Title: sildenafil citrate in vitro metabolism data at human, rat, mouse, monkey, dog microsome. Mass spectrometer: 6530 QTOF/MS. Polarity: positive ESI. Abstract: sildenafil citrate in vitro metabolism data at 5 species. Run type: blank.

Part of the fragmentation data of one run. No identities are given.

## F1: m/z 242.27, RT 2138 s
- 100.11: 100
- 102.09: 23
- 100.96: 20
- 142.16: 16
- 101.12: 7
- 128.14: 3
- 102.93: 3
- 143.16: 3
- 184.20: 3
- 114.95: 3
- 110.96: 2
- 103.09: 2
- 100.23: 2
- 115.97: 2
- 101.95: 2
- 159.06: 2
- 116.96: 2
- 117.96: 2
- 130.16: 2
- 109.96: 1

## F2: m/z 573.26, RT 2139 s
- 573.26: 100
- 343.14: 30
- 501.24: 18
- 344.14: 6
- 271.12: 5
- 502.24: 3
- 485.21: 3
- 325.13: 2
- 102.09: 2
- 573.54: 1
- 215.13: 1
- 218.91: 1
- 253.10: 1
- 292.84: 1
- 486.21: 1
- 284.27: 1
- 343.37: 1
- 181.04: 1
- 283.27: 1
- 155.07: 1
- 503.23: 1
- 216.91: 1

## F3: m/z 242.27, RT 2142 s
- 100.11: 100
- 102.09: 16
- 100.96: 16
- 142.16: 13
- 101.11: 6
- 114.97: 4
- 143.16: 4
- 128.14: 4
- 101.96: 3
- 100.23: 3
- 110.96: 2
- 131.16: 2
- 130.16: 2
- 102.97: 2
- 100.18: 1
- 102.93: 1
- 230.11: 1

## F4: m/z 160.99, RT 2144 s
- 100.97: 100
- 102.93: 39
- 102.68: 10
- 130.10: 10
- 101.95: 8
- 107.14: 7
- 154.52: 7

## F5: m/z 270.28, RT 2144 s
- 108.96: 100
- 102.09: 47
- 129.07: 40
- 100.96: 37
- 145.95: 35
- 166.86: 32
- 105.07: 31
- 109.96: 29
- 128.91: 26
- 144.08: 26
- 116.95: 25
- 126.92: 23
- 195.08: 23
- 155.05: 20
- 142.08: 19
- 149.07: 18
- 115.96: 17
- 197.13: 15
- 211.12: 15
- 103.92: 13
- 114.95: 13
- 139.05: 12

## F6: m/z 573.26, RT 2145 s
- 573.26: 100
- 343.14: 28
- 501.23: 20
- 344.14: 7
- 485.19: 4
- 271.12: 4
- 502.24: 2
- 325.12: 2
- 503.24: 2
- 573.54: 2
- 345.14: 1
- 253.11: 1
- 225.11: 1
- 260.00: 1
- 270.28: 1
- 573.64: 1
- 162.86: 1
- 289.13: 1
- 252.86: 1
- 343.36: 1
- 326.79: 1
- 236.01: 1

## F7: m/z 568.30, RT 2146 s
- 100.05: 100
- 188.86: 11
- 101.05: 11
- 252.86: 7
- 143.07: 7
- 568.38: 7
- 195.07: 6
- 177.02: 5
- 198.95: 5
- 325.13: 5
- 133.10: 5
- 203.10: 5
- 182.97: 5
- 291.78: 4
- 160.89: 4
- 159.11: 4
- 290.84: 4
- 253.11: 4
- 292.85: 4
- 211.08: 4
- 202.86: 4
- 134.87: 4

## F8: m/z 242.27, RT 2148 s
- 100.11: 100
- 142.16: 20
- 102.09: 19
- 100.96: 14
- 101.11: 9
- 130.16: 5
- 143.16: 4
- 115.97: 3
- 128.14: 3
- 109.96: 3
- 100.23: 2
- 186.22: 2
- 114.96: 2
- 102.93: 1
- 184.21: 1
- 108.96: 1
- 101.00: 1

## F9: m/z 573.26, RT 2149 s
- 573.26: 100
- 343.14: 27
- 501.23: 14
- 502.24: 4
- 344.14: 4
- 271.12: 3
- 325.13: 3
- 573.55: 2
- 250.86: 2
- 109.10: 1
- 345.15: 1
- 573.60: 1
- 216.91: 1
- 253.11: 1
- 485.20: 1
- 343.36: 1
- 106.08: 1
- 429.21: 1
- 457.21: 1
- 118.88: 1
- 189.08: 1
- 153.01: 1

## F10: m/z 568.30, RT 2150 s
- 100.05: 100
- 101.05: 14
- 325.13: 12
- 568.38: 11
- 254.95: 7
- 248.85: 5
- 105.07: 4
- 326.80: 4
- 250.86: 4
- 290.84: 4
- 238.80: 4
- 192.86: 4
- 213.05: 4
- 158.89: 4
- 190.86: 4
- 252.85: 4
- 501.23: 4
- 162.87: 4
- 117.06: 3
- 100.17: 3
- 207.00: 3
- 185.00: 3

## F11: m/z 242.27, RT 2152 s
- 100.11: 100
- 142.16: 23
- 102.09: 18
- 100.96: 14
- 130.16: 8
- 101.12: 7
- 128.14: 6
- 143.16: 6
- 114.97: 4
- 102.93: 3
- 116.96: 3
- 110.97: 2
- 100.23: 2
- 184.21: 2
- 101.96: 2
- 186.22: 2
- 112.96: 2
- 187.22: 1
- 129.23: 1
- 100.18: 1
- 115.96: 1
- 117.05: 1

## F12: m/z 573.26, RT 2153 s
- 573.25: 100
- 343.14: 29
- 501.23: 15
- 344.14: 6
- 271.12: 4
- 502.24: 2
- 253.11: 2
- 325.13: 2
- 429.21: 2
- 573.56: 2
- 298.31: 1
- 485.20: 1
- 102.09: 1
- 252.86: 1
- 217.00: 1
- 160.87: 1
- 503.23: 1
- 302.93: 1
- 174.07: 1
- 130.01: 1
- 343.36: 1
- 210.96: 1

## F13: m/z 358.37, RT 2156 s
- 146.12: 100
- 106.09: 67
- 102.09: 65
- 142.91: 30
- 147.12: 29
- 212.24: 24
- 340.37: 21
- 126.91: 20
- 270.28: 20
- 222.84: 18
- 161.06: 17
- 194.84: 17
- 110.10: 15
- 124.93: 15
- 102.97: 15
- 117.97: 15
- 267.74: 13
- 205.85: 13
- 122.87: 13
- 170.99: 11
- 192.84: 11
- 272.25: 11

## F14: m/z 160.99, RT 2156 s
- 102.89: 100
- 100.96: 79
- 109.96: 40
- 105.05: 39
- 154.44: 33
- 100.71: 21
- 116.91: 14
- 131.02: 13
- 112.34: 12

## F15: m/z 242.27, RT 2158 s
- 100.11: 100
- 102.09: 21
- 100.96: 19
- 142.16: 15
- 101.12: 9
- 102.93: 6
- 143.17: 4
- 115.96: 3
- 128.14: 3
- 114.97: 3
- 100.23: 2
- 101.96: 2
- 109.96: 2
- 104.93: 2
- 186.22: 1
- 151.00: 1
- 156.98: 1
- 130.15: 1
- 121.08: 1

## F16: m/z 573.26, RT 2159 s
- 573.26: 100
- 343.14: 31
- 501.24: 18
- 344.14: 8
- 502.23: 5
- 271.12: 4
- 325.13: 2
- 485.20: 2
- 216.91: 1
- 160.87: 1
- 573.46: 1
- 573.54: 1
- 289.13: 1
- 253.10: 1
- 573.61: 1
- 154.97: 1
- 343.36: 1
- 345.14: 1
- 217.01: 1
- 429.21: 1
- 413.19: 1
- 342.71: 1

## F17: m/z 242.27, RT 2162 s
- 100.11: 100
- 102.09: 21
- 142.16: 17
- 100.96: 14
- 101.12: 7
- 130.16: 4
- 128.14: 2
- 100.23: 2
- 102.93: 2
- 103.10: 2
- 115.97: 2
- 109.96: 1
- 116.97: 1
- 143.17: 1
- 114.95: 1

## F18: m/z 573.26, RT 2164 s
- 573.26: 100
- 343.14: 29
- 501.24: 10
- 344.14: 6
- 271.12: 4
- 325.13: 4
- 502.24: 3
- 253.10: 2
- 573.55: 1
- 270.28: 1
- 503.24: 1
- 485.20: 1
- 326.80: 1
- 102.09: 1
- 162.87: 1
- 345.14: 1
- 429.21: 1
- 208.08: 1
- 269.10: 1
- 304.93: 1
- 457.21: 1
- 416.71: 1

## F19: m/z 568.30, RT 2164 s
- 100.05: 100
- 325.13: 13
- 141.83: 11
- 202.86: 10
- 568.39: 9
- 249.74: 8
- 160.87: 6
- 101.05: 6
- 329.37: 6
- 258.89: 6
- 292.84: 6
- 117.86: 6
- 270.27: 6
- 236.81: 6
- 367.74: 5
- 174.92: 5
- 133.10: 5
- 326.79: 5
- 276.18: 5
- 182.96: 5
- 252.86: 5
- 123.08: 5

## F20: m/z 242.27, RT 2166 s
- 100.11: 100
- 102.09: 28
- 100.96: 24
- 142.16: 17
- 101.11: 6
- 130.16: 4
- 128.14: 4
- 115.96: 3
- 100.23: 2
- 114.97: 2
- 102.94: 2
- 116.96: 1
- 186.22: 1
- 148.11: 1
- 107.08: 1
- 143.16: 1
- 187.23: 1
- 100.43: 1
- 101.96: 1

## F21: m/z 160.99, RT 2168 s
- 100.96: 100
- 101.97: 13
- 124.96: 12
- 101.01: 7
- 105.03: 6
- 147.00: 4
- 120.01: 3
- 111.86: 3
- 128.71: 3
- 114.63: 3
- 101.09: 3

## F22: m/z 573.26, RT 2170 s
- 573.26: 100
- 343.14: 31
- 501.23: 14
- 325.13: 6
- 344.14: 6
- 271.12: 5
- 502.23: 4
- 253.11: 2
- 345.14: 2
- 573.55: 2
- 485.20: 1
- 238.81: 1
- 343.37: 1
- 573.43: 1
- 223.10: 1
- 457.20: 1
- 102.09: 1
- 255.16: 1
- 160.87: 1
- 413.18: 1
- 105.07: 1
- 210.98: 1

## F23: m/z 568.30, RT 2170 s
- 100.05: 100
- 102.09: 16
- 568.39: 9
- 101.05: 7
- 224.88: 7
- 250.87: 6
- 172.92: 6
- 132.87: 6
- 290.85: 5
- 270.28: 5
- 113.01: 5
- 160.98: 5
- 325.13: 5
- 292.83: 4
- 183.05: 4
- 280.97: 4
- 170.94: 4
- 116.88: 4
- 226.02: 4
- 100.17: 4
- 182.96: 4
- 233.82: 4

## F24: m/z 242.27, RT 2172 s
- 100.11: 100
- 100.96: 28
- 142.16: 19
- 102.09: 18
- 101.12: 11
- 131.16: 4
- 128.14: 3
- 114.97: 3
- 101.96: 2
- 100.23: 2
- 143.16: 2
- 130.16: 2
- 123.08: 2
- 110.96: 2
- 102.93: 1
- 112.99: 1
- 103.09: 1
- 124.99: 1
- 185.21: 1
- 108.96: 1
- 100.20: 1
- 157.10: 1

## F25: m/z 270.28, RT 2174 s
- 108.96: 100
- 102.09: 60
- 100.08: 52
- 110.96: 47
- 126.92: 36
- 136.86: 30
- 134.86: 27
- 177.06: 26
- 141.00: 26
- 116.95: 25
- 125.08: 25
- 208.10: 24
- 124.97: 24
- 118.08: 24
- 109.96: 22
- 135.98: 22
- 145.92: 22
- 129.04: 18
- 147.08: 17
- 142.94: 17
- 142.99: 17
- 114.97: 16

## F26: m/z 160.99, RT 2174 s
- 100.96: 100
- 130.04: 38
- 118.08: 16
- 101.96: 14
- 104.92: 10
- 127.35: 6
- 136.03: 5
- 155.77: 5
- 107.46: 5
- 131.07: 5
- 130.62: 5

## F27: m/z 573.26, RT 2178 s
- 573.25: 100
- 343.14: 31
- 501.23: 11
- 271.11: 6
- 344.14: 5
- 502.24: 4
- 325.13: 3
- 253.10: 2
- 485.20: 2
- 573.55: 2
- 250.86: 1
- 202.86: 1
- 160.87: 1
- 413.18: 1
- 343.35: 1
- 125.10: 1
- 102.09: 1
- 503.23: 1
- 414.18: 1
- 457.20: 1
- 345.14: 1
- 239.11: 1

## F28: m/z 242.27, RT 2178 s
- 100.11: 100
- 142.16: 22
- 100.96: 17
- 102.09: 9
- 101.12: 7
- 102.93: 5
- 130.16: 5
- 114.97: 4
- 100.23: 3
- 115.96: 2
- 101.96: 2
- 147.01: 2
- 128.14: 1
- 110.96: 1
- 100.28: 1
- 116.97: 1

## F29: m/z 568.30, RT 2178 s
- 100.05: 100
- 101.05: 25
- 216.91: 11
- 212.92: 9
- 218.91: 8
- 130.94: 8
- 143.07: 8
- 143.01: 8
- 250.86: 7
- 160.87: 7
- 188.86: 6
- 102.09: 5
- 328.78: 5
- 113.06: 5
- 290.84: 5
- 171.97: 5
- 112.99: 5
- 137.09: 4
- 117.96: 4
- 177.05: 4
- 129.04: 4
- 294.84: 4

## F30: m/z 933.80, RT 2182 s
- 298.31: 100
- 270.28: 98
- 299.32: 21
- 271.28: 20
- 102.09: 2
- 270.48: 2
- 298.52: 2
- 300.32: 2
- 272.29: 1
- 256.30: 1
- 343.37: 1

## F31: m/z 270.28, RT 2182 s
- 110.96: 100
- 126.93: 76
- 108.96: 74
- 109.05: 55
- 142.98: 50
- 100.96: 48
- 123.06: 41
- 137.98: 33
- 154.90: 32
- 120.09: 30
- 141.93: 30
- 109.96: 27
- 105.07: 26
- 130.98: 26
- 145.10: 25
- 212.24: 25
- 110.02: 24
- 128.06: 22
- 168.08: 21
- 115.97: 18
- 251.85: 18
- 102.95: 18

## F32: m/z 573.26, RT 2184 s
- 573.25: 100
- 343.14: 31
- 501.23: 14
- 271.11: 5
- 344.14: 5
- 502.23: 4
- 253.11: 3
- 485.20: 2
- 325.13: 2
- 216.91: 2
- 573.55: 2
- 429.21: 1
- 102.09: 1
- 345.14: 1
- 324.79: 1
- 173.01: 1
- 343.36: 1
- 164.86: 1
- 517.24: 1
- 118.02: 1
- 187.02: 1
- 326.13: 1

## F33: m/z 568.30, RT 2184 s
- 100.05: 100
- 212.92: 14
- 101.05: 9
- 102.09: 8
- 568.38: 7
- 290.84: 6
- 236.81: 6
- 171.97: 6
- 250.86: 6
- 214.92: 5
- 216.91: 5
- 252.86: 5
- 204.86: 4
- 130.95: 4
- 568.60: 4
- 292.77: 4
- 143.07: 4
- 107.08: 4
- 213.91: 4
- 169.03: 3
- 123.98: 3
- 160.87: 3

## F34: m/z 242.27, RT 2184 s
- 100.11: 100
- 142.16: 22
- 100.96: 19
- 102.09: 14
- 101.11: 11
- 102.93: 6
- 130.16: 3
- 114.96: 3
- 125.99: 2
- 100.23: 2
- 143.16: 2
- 101.01: 2
- 115.96: 2
- 101.96: 1
- 108.96: 1
- 100.18: 1
- 103.05: 1
- 117.97: 1
- 167.06: 1

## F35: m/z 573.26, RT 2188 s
- 573.26: 100
- 343.14: 34
- 501.23: 12
- 344.14: 5
- 502.24: 3
- 271.12: 3
- 485.20: 2
- 325.13: 2
- 253.10: 2
- 573.55: 2
- 102.09: 2
- 250.86: 2
- 345.15: 1
- 486.20: 1
- 503.24: 1
- 270.28: 1
- 139.01: 1
- 109.10: 1
- 239.10: 1
- 457.22: 1
- 144.91: 1
- 252.85: 1

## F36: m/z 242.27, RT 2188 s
- 100.11: 100
- 100.96: 24
- 102.09: 15
- 142.16: 11
- 101.12: 11
- 114.96: 7
- 102.94: 5
- 115.97: 3
- 130.16: 2
- 100.23: 2
- 101.96: 2
- 186.22: 2
- 110.96: 2
- 128.14: 2
- 116.97: 1
- 109.11: 1
- 125.99: 1
- 165.07: 1

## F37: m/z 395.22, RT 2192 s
- 156.98: 100
- 112.99: 75
- 100.96: 72
- 124.99: 70
- 171.00: 58
- 158.98: 46
- 114.99: 36
- 126.99: 36
- 122.97: 31
- 139.00: 27
- 172.99: 24
- 128.99: 16
- 153.01: 12
- 125.99: 11
- 110.97: 11
- 115.96: 11
- 130.98: 11
- 167.03: 10
- 117.96: 10
- 185.01: 10
- 187.00: 9
- 136.99: 9

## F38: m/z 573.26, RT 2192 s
- 573.26: 100
- 343.14: 29
- 501.23: 15
- 344.14: 5
- 271.12: 4
- 253.11: 4
- 485.21: 3
- 325.12: 3
- 502.24: 3
- 573.55: 2
- 160.87: 2
- 573.43: 1
- 167.06: 1
- 270.28: 1
- 345.14: 1
- 343.36: 1
- 406.28: 1
- 283.27: 1
- 289.12: 1
- 129.00: 1
- 190.86: 1
- 413.18: 1

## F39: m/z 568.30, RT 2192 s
- 100.05: 100
- 102.09: 8
- 568.39: 8
- 112.99: 7
- 156.98: 6
- 343.37: 5
- 101.05: 5
- 212.92: 5
- 143.07: 5
- 230.92: 5
- 243.02: 5
- 326.78: 4
- 366.45: 4
- 170.95: 4
- 325.13: 4
- 117.95: 4
- 189.04: 4
- 111.09: 4
- 351.16: 4
- 277.10: 4
- 100.18: 3
- 160.88: 3

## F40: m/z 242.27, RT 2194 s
- 100.11: 100
- 142.16: 31
- 100.96: 25
- 102.09: 17
- 101.12: 13
- 102.93: 5
- 128.14: 4
- 115.96: 4
- 114.97: 4
- 100.23: 2
- 143.16: 2
- 105.96: 2
- 184.20: 2
- 103.10: 2
- 101.94: 2
- 109.96: 2
- 122.97: 2
- 127.02: 1
- 102.96: 1
- 117.07: 1
- 130.16: 1
- 111.06: 1

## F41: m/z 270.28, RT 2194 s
- 108.96: 100
- 110.96: 60
- 102.94: 50
- 121.07: 49
- 117.02: 41
- 102.09: 41
- 127.01: 38
- 126.92: 36
- 111.03: 35
- 180.03: 35
- 103.09: 30
- 114.90: 25
- 109.96: 25
- 143.91: 25
- 109.08: 23
- 135.05: 23
- 157.93: 22
- 214.26: 22
- 145.10: 21
- 109.06: 20
- 105.07: 20
- 127.98: 19

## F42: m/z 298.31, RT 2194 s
- 108.96: 100
- 126.92: 89
- 142.91: 85
- 144.91: 52
- 127.93: 46
- 100.92: 29
- 128.91: 24
- 143.91: 18
- 109.97: 18
- 102.09: 16
- 114.99: 13
- 152.84: 12
- 129.92: 10
- 102.93: 9
- 100.08: 8
- 117.96: 8
- 138.97: 7
- 100.96: 7
- 144.10: 7
- 134.87: 6
- 124.87: 5
- 101.08: 5

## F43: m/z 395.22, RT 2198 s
- 156.98: 100
- 112.99: 83
- 171.00: 75
- 124.99: 66
- 100.96: 58
- 158.98: 47
- 114.99: 46
- 122.97: 45
- 126.99: 32
- 139.00: 31
- 128.99: 23
- 172.99: 20
- 151.00: 20
- 185.01: 19
- 136.99: 18
- 110.97: 17
- 115.97: 16
- 153.02: 14
- 141.01: 14
- 116.98: 12
- 102.97: 10
- 142.97: 9

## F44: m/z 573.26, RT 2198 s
- 573.26: 100
- 343.14: 33
- 501.23: 14
- 344.14: 5
- 502.23: 3
- 271.12: 3
- 485.20: 3
- 325.13: 2
- 253.11: 2
- 298.31: 1
- 573.54: 1
- 102.09: 1
- 156.98: 1
- 503.24: 1
- 238.81: 1
- 270.28: 1
- 457.21: 1
- 413.19: 1
- 254.23: 1
- 137.98: 1
- 172.89: 1
- 291.21: 1

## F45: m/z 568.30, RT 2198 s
- 100.05: 100
- 101.05: 11
- 102.09: 8
- 167.04: 6
- 568.40: 6
- 238.82: 6
- 283.26: 5
- 253.98: 5
- 143.07: 5
- 198.95: 4
- 214.94: 4
- 250.86: 4
- 361.19: 4
- 172.94: 4
- 265.20: 4
- 311.31: 4
- 158.67: 4
- 158.01: 3
- 254.80: 3
- 400.93: 3
- 298.01: 3
- 306.77: 3

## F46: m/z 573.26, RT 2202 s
- 573.25: 100
- 343.14: 31
- 501.23: 15
- 344.14: 7
- 271.11: 5
- 502.23: 5
- 325.13: 3
- 485.21: 2
- 289.13: 2
- 457.20: 2
- 253.11: 2
- 102.09: 1
- 573.55: 1
- 100.05: 1
- 455.34: 1
- 216.91: 1
- 343.24: 1
- 343.37: 1
- 345.15: 1
- 486.21: 1
- 276.01: 1
- 279.23: 1

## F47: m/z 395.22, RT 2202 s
- 156.98: 100
- 112.99: 60
- 124.99: 54
- 100.96: 52
- 171.00: 46
- 158.98: 37
- 172.99: 27
- 114.98: 26
- 126.99: 26
- 122.97: 23
- 139.01: 20
- 128.99: 20
- 115.96: 15
- 136.99: 14
- 140.00: 13
- 102.09: 13
- 130.98: 11
- 185.01: 10
- 118.87: 10
- 141.00: 9
- 153.01: 9
- 151.00: 9

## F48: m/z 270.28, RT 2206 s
- 108.96: 100
- 102.09: 80
- 109.96: 68
- 110.96: 48
- 148.07: 35
- 100.92: 25
- 139.98: 20
- 124.96: 17
- 114.98: 16
- 114.93: 16
- 106.06: 16
- 112.96: 15
- 100.96: 15
- 166.99: 13
- 118.03: 12
- 100.11: 12
- 168.87: 12
- 127.09: 11
- 125.89: 11
- 122.98: 10
- 115.97: 9
- 102.94: 9

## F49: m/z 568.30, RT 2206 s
- 100.05: 100
- 102.09: 12
- 182.96: 9
- 325.13: 7
- 292.84: 6
- 568.38: 6
- 133.09: 6
- 290.80: 6
- 202.86: 5
- 160.87: 5
- 117.05: 4
- 306.79: 4
- 139.03: 4
- 271.28: 4
- 117.09: 4
- 161.09: 4
- 143.92: 4
- 209.07: 4
- 170.12: 4
- 298.32: 4
- 228.92: 4
- 282.81: 4

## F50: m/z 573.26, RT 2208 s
- 573.26: 100
- 343.14: 30
- 501.23: 14
- 271.12: 5
- 344.14: 5
- 502.24: 3
- 325.13: 3
- 485.20: 3
- 573.41: 2
- 573.54: 2
- 270.28: 2
- 272.12: 2
- 102.09: 1
- 345.14: 1
- 413.18: 1
- 100.05: 1
- 503.24: 1
- 561.40: 1
- 216.91: 1
- 326.13: 1
- 417.17: 1
- 298.31: 1

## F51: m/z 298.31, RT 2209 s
- 108.96: 100
- 142.91: 89
- 126.92: 55
- 144.91: 44
- 100.92: 40
- 127.92: 27
- 128.92: 26
- 129.92: 24
- 138.97: 17
- 110.96: 12
- 109.96: 11
- 124.94: 11
- 100.96: 9
- 143.91: 9
- 102.09: 8
- 101.92: 7
- 152.84: 6
- 241.27: 6
- 173.92: 6
- 178.97: 5
- 268.80: 5
- 120.96: 4

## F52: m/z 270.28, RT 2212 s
- 108.96: 100
- 102.09: 78
- 100.96: 54
- 116.95: 38
- 240.18: 34
- 109.96: 34
- 119.08: 32
- 110.96: 31
- 123.92: 25
- 126.92: 25
- 102.93: 21
- 103.09: 21
- 121.10: 19
- 101.96: 17
- 129.00: 15
- 115.00: 14
- 140.92: 14
- 139.91: 12
- 114.97: 12
- 133.01: 12
- 182.10: 11
- 115.33: 10

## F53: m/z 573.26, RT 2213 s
- 573.26: 100
- 343.14: 27
- 501.23: 12
- 344.14: 5
- 502.24: 4
- 271.12: 3
- 102.09: 3
- 325.13: 3
- 573.55: 2
- 485.20: 2
- 250.87: 1
- 345.15: 1
- 270.29: 1
- 291.86: 1
- 182.97: 1
- 252.86: 1
- 109.10: 1
- 172.95: 1
- 429.21: 1
- 218.80: 1
- 160.98: 1
- 486.20: 1

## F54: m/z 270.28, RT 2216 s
- 102.09: 100
- 108.96: 98
- 109.96: 63
- 110.96: 53
- 128.91: 34
- 100.07: 31
- 102.96: 30
- 100.95: 30
- 118.86: 27
- 128.14: 27
- 112.97: 22
- 128.00: 17
- 108.03: 17
- 177.03: 15
- 146.10: 15
- 142.96: 14
- 126.92: 13
- 112.90: 13
- 111.12: 12
- 103.96: 12
- 107.08: 11
- 123.04: 10

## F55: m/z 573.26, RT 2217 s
- 573.25: 100
- 343.14: 32
- 501.23: 12
- 271.12: 5
- 344.14: 4
- 485.20: 3
- 502.24: 3
- 413.18: 2
- 160.87: 2
- 325.13: 2
- 573.56: 2
- 486.20: 1
- 102.09: 1
- 236.82: 1
- 503.24: 1
- 198.94: 1
- 250.86: 1
- 238.81: 1
- 292.84: 1
- 182.96: 1
- 345.14: 1
- 252.86: 1

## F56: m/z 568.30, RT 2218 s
- 100.05: 100
- 102.09: 14
- 118.87: 11
- 568.39: 10
- 216.91: 9
- 101.05: 8
- 325.12: 8
- 292.85: 7
- 127.04: 6
- 137.02: 6
- 234.95: 6
- 223.11: 5
- 270.27: 5
- 133.09: 5
- 370.73: 5
- 165.01: 5
- 222.87: 5
- 290.84: 5
- 276.84: 5
- 287.15: 5
- 307.05: 5
- 163.07: 5

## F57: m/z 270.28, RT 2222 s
- 102.09: 100
- 108.96: 58
- 110.96: 20
- 129.07: 18
- 197.13: 17
- 145.10: 16
- 141.97: 14
- 145.91: 13
- 124.92: 13
- 112.96: 13
- 249.13: 13
- 118.87: 13
- 243.17: 12
- 116.91: 12
- 100.92: 12
- 109.96: 11
- 123.06: 11
- 114.98: 11
- 169.03: 10
- 139.98: 10
- 141.62: 10
- 101.96: 10

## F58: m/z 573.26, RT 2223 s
- 573.26: 100
- 343.14: 32
- 501.23: 15
- 271.12: 5
- 502.24: 5
- 325.13: 4
- 344.14: 4
- 253.10: 3
- 573.41: 3
- 102.09: 2
- 485.21: 2
- 216.91: 2
- 160.87: 1
- 162.86: 1
- 324.80: 1
- 270.28: 1
- 101.06: 1
- 573.54: 1
- 272.12: 1
- 172.94: 1
- 345.15: 1
- 256.89: 1

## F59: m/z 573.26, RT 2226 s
- 573.26: 100
- 343.14: 25
- 501.24: 17
- 502.24: 5
- 344.14: 4
- 325.13: 3
- 271.12: 3
- 102.09: 2
- 253.11: 2
- 573.43: 2
- 573.54: 2
- 250.86: 2
- 485.20: 1
- 326.13: 1
- 162.86: 1
- 457.21: 1
- 236.81: 1
- 198.94: 1
- 289.13: 1
- 216.92: 1
- 290.84: 1
- 324.79: 1

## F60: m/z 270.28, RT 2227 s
- 108.96: 100
- 102.09: 82
- 110.96: 35
- 100.95: 21
- 101.08: 20
- 109.96: 20
- 215.15: 20
- 120.87: 20
- 109.05: 20
- 100.92: 17
- 147.08: 15
- 101.96: 15
- 100.08: 14
- 126.92: 13
- 104.98: 13
- 145.92: 13
- 128.92: 13
- 100.11: 12
- 124.91: 12
- 118.96: 11
- 198.13: 10
- 112.98: 10

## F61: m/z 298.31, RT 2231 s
- 108.96: 100
- 142.91: 52
- 144.91: 52
- 126.92: 44
- 100.92: 35
- 128.92: 29
- 127.92: 28
- 129.92: 28
- 138.97: 21
- 114.99: 19
- 110.96: 19
- 109.96: 18
- 143.91: 8
- 146.92: 7
- 124.94: 6
- 141.92: 6
- 101.92: 5
- 105.03: 5
- 172.92: 5
- 118.87: 5
- 122.01: 5
- 171.92: 4

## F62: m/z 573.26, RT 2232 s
- 573.26: 100
- 343.14: 27
- 501.23: 14
- 344.14: 4
- 271.11: 4
- 253.11: 3
- 502.24: 2
- 503.24: 2
- 573.41: 2
- 325.13: 2
- 573.55: 2
- 102.09: 1
- 250.86: 1
- 172.92: 1
- 236.81: 1
- 345.14: 1
- 254.11: 1
- 129.01: 1
- 485.20: 1
- 216.92: 1
- 413.18: 1
- 120.87: 1

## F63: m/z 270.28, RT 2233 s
- 102.09: 100
- 108.96: 50
- 109.96: 47
- 104.93: 30
- 110.95: 28
- 184.12: 26
- 182.11: 24
- 102.95: 23
- 132.96: 21
- 112.98: 21
- 144.96: 20
- 109.01: 18
- 140.86: 18
- 237.02: 17
- 126.91: 16
- 139.92: 13
- 116.91: 12
- 232.08: 12
- 101.97: 12
- 136.09: 11
- 150.09: 10
- 238.14: 10
